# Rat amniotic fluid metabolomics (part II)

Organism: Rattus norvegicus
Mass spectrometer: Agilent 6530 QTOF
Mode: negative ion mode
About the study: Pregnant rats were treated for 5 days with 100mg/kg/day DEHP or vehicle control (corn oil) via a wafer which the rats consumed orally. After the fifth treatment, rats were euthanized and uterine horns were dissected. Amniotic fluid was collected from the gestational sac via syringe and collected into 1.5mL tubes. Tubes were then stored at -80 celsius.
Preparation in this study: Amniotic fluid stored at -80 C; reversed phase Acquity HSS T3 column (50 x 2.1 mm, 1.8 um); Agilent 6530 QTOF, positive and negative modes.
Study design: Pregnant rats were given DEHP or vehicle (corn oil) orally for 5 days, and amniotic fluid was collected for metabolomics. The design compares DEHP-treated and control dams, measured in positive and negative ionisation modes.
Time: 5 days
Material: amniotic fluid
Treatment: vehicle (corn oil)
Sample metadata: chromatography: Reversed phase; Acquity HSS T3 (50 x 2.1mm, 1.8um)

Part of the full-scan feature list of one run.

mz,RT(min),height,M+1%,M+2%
982.991,0.33,8.0e3,-,-
955.970,0.34,6.4e3,15,-
160.842,0.47,9.9e3,-,-
162.839,0.47,8.3e3,-,-
148.950,0.49,1.1e4,15,42
158.978,0.50,8.5e4,16,15
272.959,0.50,3.5e4,29,34
172.831,0.50,8.9e3,-,-
262.930,0.50,8.2e3,-,-
114.989,0.50,7.6e3,13,-
386.940,0.50,7.6e3,-,-
168.836,0.50,7.4e3,-,-
259.078,0.50,1.9e4,23,-
226.966,0.51,3.7e4,18,16
327.066,0.51,2.4e4,22,16
362.941,0.52,3.3e4,20,18
294.953,0.52,2.2e4,20,16
463.041,0.52,1.6e4,28,21
395.053,0.52,1.5e4,26,-
430.929,0.52,1.1e4,-,-
498.916,0.52,1.0e4,-,-
566.904,0.52,9.7e3,-,-
531.027,0.52,9.1e3,32,-
667.002,0.52,7.7e3,-,-
634.891,0.52,7.5e3,-,-
495.153,0.52,6.0e3,-,-
417.048,0.53,4.9e4,13,-
485.036,0.53,4.1e4,14,-
621.011,0.53,4.0e4,16,4
656.886,0.53,4.0e4,-,-
553.023,0.53,3.9e4,15,-
688.999,0.53,3.8e4,17,6
724.874,0.53,3.0e4,-,-
756.986,0.53,2.7e4,16,-
792.861,0.53,2.1e4,-,-
789.098,0.53,9.4e3,-,-
721.110,0.53,8.8e3,-,-
585.136,0.53,7.6e3,22,-
653.123,0.53,7.6e3,-,-
857.086,0.53,7.3e3,-,-
112.986,0.54,3.7e5,2,-
248.960,0.54,1.9e5,4,2
316.948,0.54,1.5e5,6,-
384.936,0.54,9.6e4,7,-
452.923,0.54,8.9e4,7,3
520.911,0.54,7.4e4,10,4
588.899,0.54,6.8e4,11,4
180.973,0.54,6.5e4,-,-
349.061,0.54,5.8e4,10,-
199.069,0.54,8.5e3,-,-
468.898,0.54,7.3e3,-,-
536.886,0.54,7.0e3,-,-
281.073,0.55,5.2e4,10,-
254.917,0.55,3.7e4,-,-
186.929,0.55,2.8e4,-,-
164.947,0.55,2.1e4,-,-
213.085,0.55,1.4e5,8,-
102.957,0.55,7.7e4,-,-
238.931,0.55,5.0e4,-,-
306.919,0.55,4.3e4,-,-
296.890,0.55,2.9e4,-,-
104.954,0.55,2.6e4,-,-
374.907,0.55,2.4e4,-,-
298.887,0.55,1.8e4,-,-
442.895,0.55,1.7e4,-,-
381.173,0.55,1.6e4,-,-
240.929,0.55,1.5e4,-,-
170.944,0.55,1.5e4,-,-
308.916,0.55,1.4e4,-,-
510.883,0.55,1.3e4,-,-
449.160,0.55,1.3e4,16,-
203.056,0.55,1.2e4,-,-
427.166,0.55,9.7e3,31,-
339.032,0.55,9.2e3,-,-
407.020,0.55,8.5e3,-,-
517.148,0.55,8.4e3,-,-
376.905,0.55,7.5e3,-,-
271.044,0.55,7.1e3,-,-
145.097,0.56,6.4e4,7,-
92.928,0.56,5.4e4,-,-
313.186,0.56,4.5e4,15,-
288.858,0.56,2.8e4,-,-
286.861,0.56,2.8e4,-,-
228.903,0.56,2.0e4,-,-
220.870,0.56,1.5e4,-,-
218.874,0.56,1.5e4,-,-
290.856,0.56,9.3e3,-,-
160.915,0.56,6.8e3,-,-
414.803,0.56,6.7e3,-,-
96.922,0.56,6.3e3,-,-
348.813,0.56,5.9e3,-,-
278.829,0.57,2.9e4,-,-
268.800,0.57,2.3e4,-,-
276.832,0.57,2.2e4,-,-
266.803,0.57,1.4e4,-,-
280.826,0.57,1.4e4,-,-
270.797,0.57,1.3e4,-,-
152.883,0.57,1.1e4,-,-
150.886,0.57,1.1e4,-,-
172.022,0.57,1.1e4,-,-
222.049,0.57,9.2e3,-,-
210.842,0.57,8.6e3,-,-
336.788,0.57,8.1e3,-,-
462.734,0.57,6.0e3,-,-
241.091,0.60,7.4e3,-,-
156.028,0.60,7.4e3,-,-
190.974,0.63,1.6e4,-,-
175.026,0.66,3.0e5,7,2
133.015,0.66,1.5e5,4,-
199.039,0.66,1.1e5,7,35
119.036,0.66,4.3e4,6,-
149.046,0.66,3.9e4,-,-
254.983,0.66,2.9e4,-,-
173.096,0.66,1.7e4,-,-
208.987,0.66,1.7e4,-,-
243.063,0.66,1.6e4,12,-
269.057,0.66,1.5e4,-,-
347.076,0.66,1.5e4,-,-
209.073,0.66,1.4e4,-,-
115.005,0.66,1.3e4,-,-
229.047,0.66,1.3e4,-,-
278.056,0.66,6.8e3,-,-
957.971,0.66,6.5e3,-,-
262.061,0.66,5.9e3,-,-
982.991,0.66,5.9e3,31,-
271.053,0.66,5.9e3,-,-
155.011,0.67,5.1e4,6,-
167.022,0.67,5.0e4,-,-
226.997,0.67,3.5e4,9,38
144.031,0.67,2.9e4,-,-
131.047,0.67,9.1e3,-,-
126.021,0.67,7.9e3,-,-
180.993,0.67,7.7e3,-,-
241.015,0.67,6.6e3,-,-
112.042,0.68,2.5e5,6,-
190.020,0.68,1.8e5,-,-
145.015,0.68,1.4e5,-,-
145.056,0.68,4.4e4,-,-
247.978,0.68,3.3e4,-,-
327.919,0.68,7.9e3,-,-
68.053,0.68,7.2e3,-,-
379.098,0.68,5.9e3,-,-
105.021,0.69,3.3e4,-,-
87.010,0.69,1.9e4,-,-
269.961,0.69,1.6e4,-,-
249.978,0.69,1.3e4,-,-
140.997,0.69,1.2e4,-,-
101.026,0.69,1.0e4,-,-
279.041,0.70,3.1e4,-,-
174.041,0.70,3.0e4,-,-
955.972,0.70,1.9e4,-,-
426.011,0.70,6.2e3,-,-
191.020,0.70,1.0e6,7,2
197.808,0.70,8.2e4,-,-
195.811,0.70,6.6e4,-,-
199.805,0.70,3.8e4,-,-
250.976,0.70,2.5e4,-,-
328.919,0.70,2.0e4,-,-
272.958,0.70,1.4e4,-,-
330.916,0.70,1.3e4,-,-
404.027,0.70,1.1e4,-,-
306.937,0.70,8.6e3,-,-
388.875,0.70,7.3e3,-,-
201.802,0.70,6.9e3,-,-
386.879,0.70,6.9e3,-,-
405.029,0.72,5.5e4,16,4
427.011,0.72,3.1e4,17,-
448.993,0.72,2.1e4,16,-
619.037,0.72,8.0e3,-,-
506.951,0.72,7.4e3,-,-
641.018,0.72,7.4e3,-,-
663.001,0.72,6.2e3,-,-
116.071,0.73,1.5e4,9,-
146.046,0.73,8.6e3,-,-
217.030,0.74,2.8e4,8,-
260.023,0.74,1.5e4,-,-
279.038,0.75,2.6e4,13,38
147.029,0.75,1.1e4,-,-
966.001,0.76,1.9e4,18,-
148.043,0.76,1.8e4,-,-
982.992,0.76,1.4e4,-,-
228.994,0.76,7.0e3,11,-
129.019,0.78,1.4e4,-,-
166.015,0.78,1.3e4,-,-
146.983,0.79,5.5e4,4,34
115.004,0.79,7.0e3,-,-
208.976,0.80,1.4e4,-,-
350.108,0.80,6.4e3,-,-
201.038,0.80,1.2e5,8,3
125.001,0.80,3.2e4,-,-
269.087,0.80,2.6e4,13,-
126.998,0.80,1.2e4,-,-
313.051,0.80,1.2e4,13,-
176.027,0.80,6.9e3,-,-
89.025,0.82,1.1e6,3,1
187.042,0.82,1.7e5,7,2
179.056,0.82,7.9e4,-,-
173.009,0.82,6.0e4,9,-
186.044,0.82,4.1e4,-,-
298.006,0.82,6.2e3,-,-
